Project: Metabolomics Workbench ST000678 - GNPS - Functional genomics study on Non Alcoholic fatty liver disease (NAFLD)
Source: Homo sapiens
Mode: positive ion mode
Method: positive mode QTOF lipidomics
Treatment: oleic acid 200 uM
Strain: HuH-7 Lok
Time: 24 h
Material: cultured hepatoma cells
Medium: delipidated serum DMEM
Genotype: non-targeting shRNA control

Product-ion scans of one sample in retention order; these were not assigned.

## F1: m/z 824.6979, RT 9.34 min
ProductMz: 264.269; 479.408; 525.415; 537.444; 537.472; 537.492; 550.492; 551.474; 552.504; 565.486; 577.513; 579.517; 806.738; 807.685
norm. int.: 6; 7; 14; 7; 6; 9; 9; 43; 10; 22; 100; 7; 60; 10

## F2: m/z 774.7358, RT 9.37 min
ProductMz: 184.073; 236.237; 264.268; 474.463; 502.500; 505.425; 507.442; 519.437; 522.525; 540.534; 739.658; 756.720; 757.650; 774.730
norm. int.: 4; 4; 9; 5; 7; 11; 3; 3; 40; 7; 4; 83; 4; 100

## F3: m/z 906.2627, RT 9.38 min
ProductMz: 221.085; 281.052; 295.103; 341.019; 355.071; 415.030; 429.089; 503.110; 575.498; 589.516; 603.533; 870.764; 871.775; 906.259
norm. int.: 4; 4; 1; 5; 12; 1; 18; 2; 1; 4; 4; 2; 3; 100

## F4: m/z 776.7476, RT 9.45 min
ProductMz: 477.387; 479.409; 491.403; 494.491; 505.423; 507.436; 519.442; 522.522; 533.457; 540.534; 547.469; 561.484; 575.500; 758.734
norm. int.: 72; 62; 23; 63; 83; 26; 27; 100; 49; 29; 24; 24; 22; 70

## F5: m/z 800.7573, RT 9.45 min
ProductMz: 262.252; 264.266; 477.386; 494.490; 500.482; 502.498; 518.484; 522.523; 531.439; 545.459; 548.540; 765.681; 782.735; 783.657
norm. int.: 7; 11; 4; 7; 9; 7; 4; 12; 9; 5; 5; 4; 100; 4

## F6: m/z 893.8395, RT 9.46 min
ProductMz: 339.290; 575.503; 576.506; 577.515; 578.522; 593.507; 594.514; 601.518; 602.523; 603.535; 604.537; 840.749; 858.763; 876.773
norm. int.: 3; 52; 92; 8; 16; 6; 6; 7; 15; 49; 100; 5; 79; 24

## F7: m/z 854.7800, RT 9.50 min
ProductMz: 535.472; 549.486; 551.500; 553.503; 563.503; 565.516; 577.514; 579.506; 579.535; 580.501; 581.513; 603.533; 819.741; 837.755
norm. int.: 7; 41; 14; 4; 48; 100; 6; 7; 4; 9; 16; 18; 10; 24

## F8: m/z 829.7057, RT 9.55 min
ProductMz: 59.063; 523.511; 534.474; 535.480; 547.519; 548.479; 560.462; 561.467; 574.482; 579.529; 769.604; 769.658; 811.707; 827.045
norm. int.: 73; 41; 73; 42; 41; 84; 58; 43; 65; 43; 100; 56; 45; 78

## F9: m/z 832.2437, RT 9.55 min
ProductMz: 184.073; 221.083; 281.051; 295.103; 341.016; 355.069; 400.989; 415.043; 429.095; 503.103; 575.507; 577.119; 773.513; 832.240
norm. int.: 1; 4; 7; 1; 4; 17; 2; 3; 3; 3; 1; 2; 2; 100

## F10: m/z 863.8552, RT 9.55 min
ProductMz: 88.112; 550.487; 563.466; 564.470; 565.479; 575.503; 576.506; 577.514; 578.523; 591.526; 603.528; 604.535; 846.728; 863.845
norm. int.: 6; 5; 25; 38; 5; 5; 5; 8; 8; 13; 48; 100; 7; 65

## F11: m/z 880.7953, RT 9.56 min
ProductMz: 563.502; 565.515; 575.501; 577.514; 579.512; 580.496; 581.504; 589.518; 591.533; 593.522; 607.521; 845.752; 863.761; 880.787
norm. int.: 35; 6; 19; 12; 13; 12; 13; 5; 61; 6; 7; 18; 16; 100

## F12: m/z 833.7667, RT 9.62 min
ProductMz: 59.062; 309.276; 355.068; 534.487; 550.491; 560.490; 562.513; 816.745
norm. int.: 5; 4; 5; 100; 5; 3; 6; 99

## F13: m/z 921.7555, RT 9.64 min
ProductMz: 576.504; 603.534; 604.538; 606.548; 632.568; 886.794; 904.804; 921.765
norm. int.: 4; 49; 89; 3; 4; 39; 18; 100

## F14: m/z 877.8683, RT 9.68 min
ProductMz: 88.112; 574.498; 575.496; 575.519; 576.508; 577.516; 578.520; 603.532; 604.540; 605.548; 790.772; 795.648; 859.778; 860.754
norm. int.: 8; 7; 10; 6; 9; 100; 69; 29; 36; 34; 5; 42; 19; 6

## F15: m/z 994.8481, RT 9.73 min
ProductMz: 339.287; 601.518; 603.531; 619.526; 643.514; 653.551; 655.558; 677.547; 679.561; 681.579; 695.561; 959.807; 977.812; 994.836
norm. int.: 3; 4; 29; 1; 1; 2; 1; 7; 4; 1; 5; 22; 9; 100

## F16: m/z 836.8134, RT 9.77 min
ProductMz: 88.113; 523.470; 537.449; 537.500; 549.486; 551.502; 563.518; 577.518; 651.535; 819.742
norm. int.: 71; 4; 3; 5; 100; 11; 5; 89; 5; 17

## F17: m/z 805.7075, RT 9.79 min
ProductMz: 506.428; 508.445; 522.524; 523.529; 533.458; 534.461; 535.472; 536.477; 540.535; 541.540; 548.475; 562.491; 576.508; 787.773
norm. int.: 24; 21; 61; 100; 17; 31; 18; 36; 24; 42; 17; 21; 14; 64

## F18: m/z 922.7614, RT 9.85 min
ProductMz: 493.384; 575.499; 577.518; 579.532; 603.530; 604.535; 605.546; 606.544; 622.538; 623.540; 631.556; 633.578; 887.800; 905.811
norm. int.: 7; 13; 25; 8; 52; 11; 100; 7; 8; 7; 14; 14; 31; 31

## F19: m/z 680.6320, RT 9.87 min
ProductMz: 409.385; 439.201; 495.267; 551.325; 607.392; 663.450; 680.636
norm. int.: 8; 5; 18; 21; 33; 100; 23

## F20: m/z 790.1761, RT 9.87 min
ProductMz: 184.076; 490.488; 517.425; 519.425; 519.448; 521.459; 523.481; 545.463; 547.452; 547.480; 573.472; 605.541; 605.575; 649.527
norm. int.: 14; 13; 14; 9; 24; 100; 11; 19; 9; 23; 28; 28; 28; 8

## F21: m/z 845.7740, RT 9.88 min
ProductMz: 545.456; 546.459; 547.469; 548.476; 550.489; 573.487; 574.491; 575.499; 576.506; 601.516; 602.521; 603.533; 604.538; 828.719
norm. int.: 34; 64; 43; 74; 17; 48; 100; 28; 47; 17; 40; 25; 61; 39

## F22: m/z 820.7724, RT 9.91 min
ProductMz: 519.440; 520.443; 521.448; 522.459; 523.462; 547.470; 548.475; 549.478; 575.497; 576.506; 577.509; 603.526; 605.540; 803.704
norm. int.: 24; 68; 79; 47; 46; 33; 91; 100; 35; 55; 70; 28; 28; 23

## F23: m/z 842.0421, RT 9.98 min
ProductMz: 233.191; 519.436; 543.441; 545.467; 573.487; 575.501; 825.680; 825.713
norm. int.: 3; 13; 16; 4; 100; 7; 5; 6

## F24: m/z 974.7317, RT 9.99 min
ProductMz: 575.500; 601.514; 603.528; 605.548; 629.551; 631.560; 657.579; 659.592; 674.580; 675.585; 685.612; 921.819; 939.829; 957.836
norm. int.: 8; 14; 15; 7; 10; 8; 38; 18; 4; 6; 16; 6; 100; 16

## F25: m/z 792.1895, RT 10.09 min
ProductMz: 493.433; 519.439; 521.449; 523.469; 523.496; 547.471; 547.494; 549.492; 575.497; 575.521; 577.511; 603.524; 651.522; 651.568
norm. int.: 48; 39; 41; 100; 15; 42; 17; 38; 29; 14; 18; 26; 29; 23

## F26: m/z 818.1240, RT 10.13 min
ProductMz: 495.434; 519.430; 519.455; 521.444; 521.465; 545.459; 547.472; 549.489; 551.510; 563.499; 573.478; 573.502; 575.505; 816.086
norm. int.: 9; 18; 13; 6; 6; 16; 46; 100; 14; 10; 10; 7; 25; 10

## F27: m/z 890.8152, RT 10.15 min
ProductMz: 88.114; 577.518; 579.529; 591.503; 603.536; 605.545; 617.511; 873.753; 890.806
norm. int.: 20; 32; 1; 2; 5; 7; 1; 4; 100

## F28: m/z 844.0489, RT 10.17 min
ProductMz: 521.455; 545.454; 547.477; 549.493; 571.460; 573.487; 573.508; 574.486; 575.499; 577.528; 601.513; 603.534; 627.530; 827.714
norm. int.: 29; 34; 9; 7; 10; 24; 11; 6; 100; 6; 18; 17; 7; 10

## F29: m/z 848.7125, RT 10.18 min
ProductMz: 547.471; 548.475; 549.478; 550.490; 551.494; 574.491; 575.500; 576.506; 577.508; 602.522; 603.528; 604.538; 605.541; 831.735
norm. int.: 40; 88; 95; 61; 59; 16; 51; 92; 100; 27; 45; 47; 60; 30

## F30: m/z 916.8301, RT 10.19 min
ProductMz: 88.113; 577.519; 603.534; 604.535; 605.547; 616.501; 617.509; 631.564; 881.753; 899.763; 913.889; 916.822
norm. int.: 31; 3; 41; 2; 7; 2; 7; 2; 2; 11; 1; 100

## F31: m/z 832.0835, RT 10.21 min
ProductMz: 355.074; 533.448; 535.469; 549.496; 551.506; 561.481; 563.489; 563.511; 573.488; 575.513; 576.486; 577.144; 577.505; 603.524
norm. int.: 100; 47; 35; 23; 23; 34; 33; 56; 31; 22; 22; 34; 35; 30

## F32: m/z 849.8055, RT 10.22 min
ProductMz: 548.473; 549.481; 550.486; 551.494; 552.496; 575.496; 576.503; 577.509; 578.516; 579.524; 580.528; 604.534; 605.540; 606.542
norm. int.: 42; 87; 100; 44; 37; 38; 56; 58; 76; 58; 47; 51; 37; 38

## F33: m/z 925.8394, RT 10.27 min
ProductMz: 575.505; 576.504; 578.521; 579.523; 580.526; 601.514; 602.521; 604.535; 625.514; 626.519; 627.530; 628.537; 654.553; 908.775
norm. int.: 23; 40; 41; 65; 40; 28; 38; 21; 42; 74; 20; 34; 36; 100

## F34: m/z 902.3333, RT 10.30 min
ProductMz: 576.507; 577.503; 578.512; 597.864; 601.510; 602.518; 603.528; 604.537; 605.535; 613.893; 630.545; 884.777; 885.784; 902.321
norm. int.: 36; 70; 47; 43; 43; 72; 39; 32; 20; 24; 20; 37; 20; 100

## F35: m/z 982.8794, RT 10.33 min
ProductMz: 88.114; 102.128; 356.059; 430.091; 431.081; 505.098; 575.504; 576.506; 577.527; 603.533; 848.776; 979.684; 979.765; 982.870
norm. int.: 2; 18; 1; 1; 1; 1; 2; 1; 1; 1; 1; 1; 1; 100

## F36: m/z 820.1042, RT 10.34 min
ProductMz: 521.447; 521.465; 537.490; 549.467; 549.488; 551.499; 575.475; 575.503; 577.505
norm. int.: 16; 87; 33; 25; 85; 73; 34; 100; 55

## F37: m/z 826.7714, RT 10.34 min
ProductMz: 523.470; 525.485; 526.476; 527.482; 549.493; 551.493; 552.502; 553.495; 554.516; 555.509; 579.531; 580.531; 581.528; 826.764
norm. int.: 7; 10; 7; 7; 6; 12; 17; 14; 4; 5; 7; 9; 5; 100

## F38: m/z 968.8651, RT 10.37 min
ProductMz: 88.113; 575.500; 577.513; 579.539; 603.532; 933.777; 951.796; 965.745; 968.853
norm. int.: 12; 1; 3; 1; 1; 1; 2; 1; 100

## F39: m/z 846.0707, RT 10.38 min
ProductMz: 523.483; 547.469; 563.497; 563.517; 573.489; 575.489; 575.517; 576.499; 577.518; 591.514; 591.534; 601.526; 603.528; 603.555
norm. int.: 15; 97; 56; 53; 58; 23; 33; 15; 100; 12; 19; 19; 37; 32

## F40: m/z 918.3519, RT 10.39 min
ProductMz: 612.886; 613.890; 614.896; 918.350
norm. int.: 18; 100; 19; 95

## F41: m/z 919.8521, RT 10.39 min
ProductMz: 88.113; 613.891; 614.894; 615.898; 919.846
norm. int.: 16; 35; 73; 28; 100

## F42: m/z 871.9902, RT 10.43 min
ProductMz: 537.489; 548.466; 549.488; 563.507; 572.564; 573.496; 575.503; 577.518; 589.522; 591.531; 601.527; 603.531; 853.763; 855.753
norm. int.: 30; 19; 51; 34; 18; 46; 24; 41; 45; 28; 32; 100; 19; 19

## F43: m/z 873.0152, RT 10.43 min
ProductMz: 339.287; 549.486; 573.487; 575.501; 577.523; 599.502; 601.519; 603.534; 604.537; 627.530; 855.741
norm. int.: 5; 37; 66; 16; 5; 7; 17; 100; 3; 4; 9

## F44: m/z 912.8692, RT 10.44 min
ProductMz: 289.251; 339.289; 577.518; 589.517; 591.532; 603.534; 613.517; 615.532; 625.519; 627.533; 639.530; 641.546; 877.760; 895.774
norm. int.: 8; 17; 7; 100; 16; 91; 69; 10; 6; 30; 6; 7; 8; 39

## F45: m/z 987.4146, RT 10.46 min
ProductMz: 88.113; 102.129; 103.133; 104.070; 905.760; 929.784; 987.429
norm. int.: 7; 8; 4; 3; 100; 6; 65

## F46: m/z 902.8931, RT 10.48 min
ProductMz: 576.506; 577.516; 578.521; 579.525; 601.518; 602.522; 603.526; 604.537; 605.541; 628.538; 629.543; 630.554; 631.558; 885.781
norm. int.: 16; 42; 71; 69; 36; 86; 100; 80; 85; 22; 32; 15; 20; 58

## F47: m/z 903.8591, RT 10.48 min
ProductMz: 577.513; 578.522; 579.525; 580.528; 601.521; 602.523; 603.527; 604.533; 605.541; 606.544; 629.543; 630.547; 632.563; 886.786
norm. int.: 20; 50; 66; 48; 12; 45; 89; 100; 65; 53; 21; 24; 12; 47

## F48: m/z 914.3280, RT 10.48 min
ProductMz: 563.505; 589.518; 590.521; 591.532; 601.517; 603.533; 615.534; 617.551; 627.530; 629.549; 632.626; 643.565; 897.787; 914.325
norm. int.: 6; 26; 4; 5; 9; 48; 100; 11; 5; 18; 9; 5; 21; 7

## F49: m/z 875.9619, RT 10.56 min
ProductMz: 575.501; 576.506; 577.518; 603.534; 604.537; 859.774
norm. int.: 6; 9; 100; 50; 6; 4

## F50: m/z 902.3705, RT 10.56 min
ProductMz: 265.252; 339.290; 575.504; 601.612; 603.532; 604.565; 604.952; 605.146; 605.331; 605.514; 605.720; 631.566; 885.790; 899.935
norm. int.: 8; 7; 5; 5; 100; 7; 9; 6; 8; 8; 3; 4; 28; 5

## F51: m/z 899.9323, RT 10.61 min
ProductMz: 551.498; 575.499; 576.505; 577.515; 600.483; 600.509; 601.520; 602.526; 603.530; 605.541; 627.522; 628.532; 629.550; 882.748
norm. int.: 10; 38; 36; 100; 10; 16; 76; 15; 98; 14; 22; 17; 11; 14

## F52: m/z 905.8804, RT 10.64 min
ProductMz: 577.513; 578.520; 579.525; 580.530; 603.531; 604.537; 605.540; 606.543; 607.555; 630.554; 631.556; 632.561; 888.797
norm. int.: 4; 10; 13; 8; 16; 63; 100; 83; 4; 5; 10; 9; 14

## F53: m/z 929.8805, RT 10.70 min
ProductMz: 577.518; 578.521; 602.522; 603.533; 604.536; 605.550; 606.551; 629.548; 630.552; 632.570; 655.565; 656.568; 894.799; 912.808
norm. int.: 42; 55; 15; 56; 75; 14; 25; 69; 100; 25; 27; 51; 20; 75

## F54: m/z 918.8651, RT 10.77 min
ProductMz: 591.531; 592.541; 593.541; 603.536; 604.536; 605.543; 617.546; 618.555; 619.557; 630.549; 631.559; 633.573; 645.573; 901.808
norm. int.: 26; 35; 35; 16; 34; 38; 36; 79; 100; 31; 37; 13; 15; 32

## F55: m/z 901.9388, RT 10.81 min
ProductMz: 575.506; 576.507; 577.521; 578.525; 601.523; 602.524; 603.533; 604.538; 628.541; 629.541; 630.558; 632.564; 866.756; 884.790
norm. int.: 4; 6; 22; 26; 27; 52; 100; 35; 6; 7; 8; 5; 4; 10

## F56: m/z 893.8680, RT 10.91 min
ProductMz: 565.517; 566.522; 577.518; 578.521; 580.536; 591.534; 592.537; 593.549; 594.552; 605.549; 606.553; 619.564; 620.569; 634.585
norm. int.: 11; 18; 19; 34; 12; 48; 91; 52; 100; 44; 89; 22; 51; 10

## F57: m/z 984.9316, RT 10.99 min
ProductMz: 575.502; 603.535; 605.547; 606.554; 607.558; 657.577; 659.598; 660.602; 661.605; 683.592; 684.601; 685.612; 713.642; 967.863
norm. int.: 8; 53; 8; 11; 9; 10; 13; 32; 35; 11; 17; 100; 9; 44

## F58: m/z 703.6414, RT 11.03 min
ProductMz: 184.072; 207.219; 273.261; 335.281; 335.297; 367.329; 367.347; 369.350; 415.357; 427.363; 483.419; 495.415; 523.445; 703.636
norm. int.: 9; 2; 2; 2; 5; 3; 3; 20; 3; 3; 2; 3; 2; 100

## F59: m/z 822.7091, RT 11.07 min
ProductMz: 369.350; 523.468; 549.489; 551.499; 577.521; 805.687
norm. int.: 100; 13; 15; 4; 15; 4

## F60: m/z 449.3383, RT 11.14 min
ProductMz: 59.064; 449.341
norm. int.: 51; 100
